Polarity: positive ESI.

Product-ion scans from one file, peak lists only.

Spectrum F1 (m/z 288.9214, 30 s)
Peak m/z,intensity
90.977,1.000
220.935,0.505
288.922,0.027

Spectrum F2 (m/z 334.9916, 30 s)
Peak m/z,intensity
334.992,1.000

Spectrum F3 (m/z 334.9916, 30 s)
Peak m/z,intensity
251.031,1.000
190.998,0.027
209.009,0.026
96.835,0.026

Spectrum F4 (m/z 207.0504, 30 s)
Peak m/z,intensity
207.050,1.000

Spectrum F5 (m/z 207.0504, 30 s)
Peak m/z,intensity
207.051,1.000
122.925,0.492
96.836,0.025

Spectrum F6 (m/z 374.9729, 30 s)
Peak m/z,intensity
374.973,1.000

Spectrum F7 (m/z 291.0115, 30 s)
Peak m/z,intensity
291.012,1.000

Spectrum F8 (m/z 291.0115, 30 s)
Peak m/z,intensity
122.925,1.000
207.051,0.363
223.025,0.297
206.886,0.132

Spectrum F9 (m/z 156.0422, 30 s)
Peak m/z,intensity
156.042,1.000
152.047,0.043

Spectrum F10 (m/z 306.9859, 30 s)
Peak m/z,intensity
306.986,1.000

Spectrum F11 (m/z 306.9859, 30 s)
Peak m/z,intensity
223.025,1.000
96.836,0.015

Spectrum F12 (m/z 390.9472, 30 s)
Peak m/z,intensity
390.947,1.000

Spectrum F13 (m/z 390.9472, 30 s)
Peak m/z,intensity
223.025,1.000
207.051,0.140
306.986,0.044
149.024,0.015
122.925,0.010

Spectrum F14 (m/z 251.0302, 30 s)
Peak m/z,intensity
251.030,1.000

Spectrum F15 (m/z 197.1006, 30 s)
Peak m/z,intensity
197.101,1.000

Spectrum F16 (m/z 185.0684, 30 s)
Peak m/z,intensity
185.068,1.000

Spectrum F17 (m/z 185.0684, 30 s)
Peak m/z,intensity
96.838,1.000
96.833,0.851
70.066,0.755
167.022,0.636
68.449,0.579
149.308,0.556
133.087,0.521

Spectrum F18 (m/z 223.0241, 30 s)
Peak m/z,intensity
223.024,1.000

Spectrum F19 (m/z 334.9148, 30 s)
Peak m/z,intensity
334.915,1.000

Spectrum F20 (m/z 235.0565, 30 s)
Peak m/z,intensity
235.056,1.000

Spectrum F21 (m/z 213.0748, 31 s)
Peak m/z,intensity
213.075,1.000

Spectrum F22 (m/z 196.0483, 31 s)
Peak m/z,intensity
196.048,1.000

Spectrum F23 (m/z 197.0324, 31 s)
Peak m/z,intensity
197.032,1.000

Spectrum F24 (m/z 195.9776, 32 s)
Peak m/z,intensity
195.978,1.000

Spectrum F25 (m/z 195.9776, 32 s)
Peak m/z,intensity
195.977,1.000
94.930,0.793
151.951,0.695

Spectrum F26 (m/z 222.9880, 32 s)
Peak m/z,intensity
222.988,1.000

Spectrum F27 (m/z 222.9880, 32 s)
Peak m/z,intensity
134.027,1.000
222.989,0.958
88.022,0.474
56.050,0.073
204.978,0.048

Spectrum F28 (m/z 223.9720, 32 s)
Peak m/z,intensity
223.972,1.000

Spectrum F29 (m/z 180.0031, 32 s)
Peak m/z,intensity
180.003,1.000
178.008,0.013

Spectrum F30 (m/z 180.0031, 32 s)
Peak m/z,intensity
180.004,1.000
135.977,0.553
78.956,0.361
70.066,0.030
85.029,0.018
162.076,0.013
84.081,0.013

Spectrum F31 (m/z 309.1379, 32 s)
Peak m/z,intensity
309.138,1.000

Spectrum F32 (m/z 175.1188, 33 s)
Peak m/z,intensity
175.119,1.000

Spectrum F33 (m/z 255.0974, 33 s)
Peak m/z,intensity
255.097,1.000

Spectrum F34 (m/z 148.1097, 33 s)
Peak m/z,intensity
147.113,1.000
148.116,0.068

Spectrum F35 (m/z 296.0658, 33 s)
Peak m/z,intensity
296.066,1.000

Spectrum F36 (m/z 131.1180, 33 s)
Peak m/z,intensity
131.118,1.000

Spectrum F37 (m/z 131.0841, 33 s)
Peak m/z,intensity
128.071,1.000

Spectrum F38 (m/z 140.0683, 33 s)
Peak m/z,intensity
140.068,1.000

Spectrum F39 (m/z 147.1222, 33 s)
Peak m/z,intensity
147.122,1.000

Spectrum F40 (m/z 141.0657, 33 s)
Peak m/z,intensity
141.066,1.000

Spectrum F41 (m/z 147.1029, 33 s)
Peak m/z,intensity
147.103,1.000

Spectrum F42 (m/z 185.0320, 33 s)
Peak m/z,intensity
185.032,1.000

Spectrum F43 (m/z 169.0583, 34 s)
Peak m/z,intensity
169.058,1.000

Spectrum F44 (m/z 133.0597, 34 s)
Peak m/z,intensity
130.050,1.000
133.060,0.505
131.053,0.060
123.055,0.035
128.071,0.023

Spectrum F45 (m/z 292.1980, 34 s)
Peak m/z,intensity
292.198,1.000

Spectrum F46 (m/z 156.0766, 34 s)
Peak m/z,intensity
156.077,1.000
155.072,0.347

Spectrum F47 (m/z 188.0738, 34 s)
Peak m/z,intensity
185.068,1.000
184.073,0.808
188.074,0.393
186.072,0.085

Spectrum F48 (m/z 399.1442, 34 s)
Peak m/z,intensity
399.144,1.000

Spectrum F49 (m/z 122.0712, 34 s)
Peak m/z,intensity
120.066,1.000
122.071,0.468

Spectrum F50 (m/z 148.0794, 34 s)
Peak m/z,intensity
147.077,1.000
148.079,0.055
148.073,0.021

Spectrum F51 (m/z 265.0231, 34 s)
Peak m/z,intensity
265.023,1.000

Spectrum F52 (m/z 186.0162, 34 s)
Peak m/z,intensity
186.016,1.000

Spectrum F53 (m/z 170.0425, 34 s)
Peak m/z,intensity
170.043,1.000

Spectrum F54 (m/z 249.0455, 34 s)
Peak m/z,intensity
249.046,1.000

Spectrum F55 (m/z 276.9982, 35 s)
Peak m/z,intensity
276.998,1.000

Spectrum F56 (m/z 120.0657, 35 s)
Peak m/z,intensity
120.066,1.000

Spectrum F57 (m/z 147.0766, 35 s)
Peak m/z,intensity
147.076,1.000

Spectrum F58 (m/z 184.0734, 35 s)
Peak m/z,intensity
184.073,1.000

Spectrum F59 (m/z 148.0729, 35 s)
Peak m/z,intensity
147.077,1.000
148.080,0.057
148.073,0.024
148.070,0.009

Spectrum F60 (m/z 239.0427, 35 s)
Peak m/z,intensity
239.042,1.000
238.045,0.005
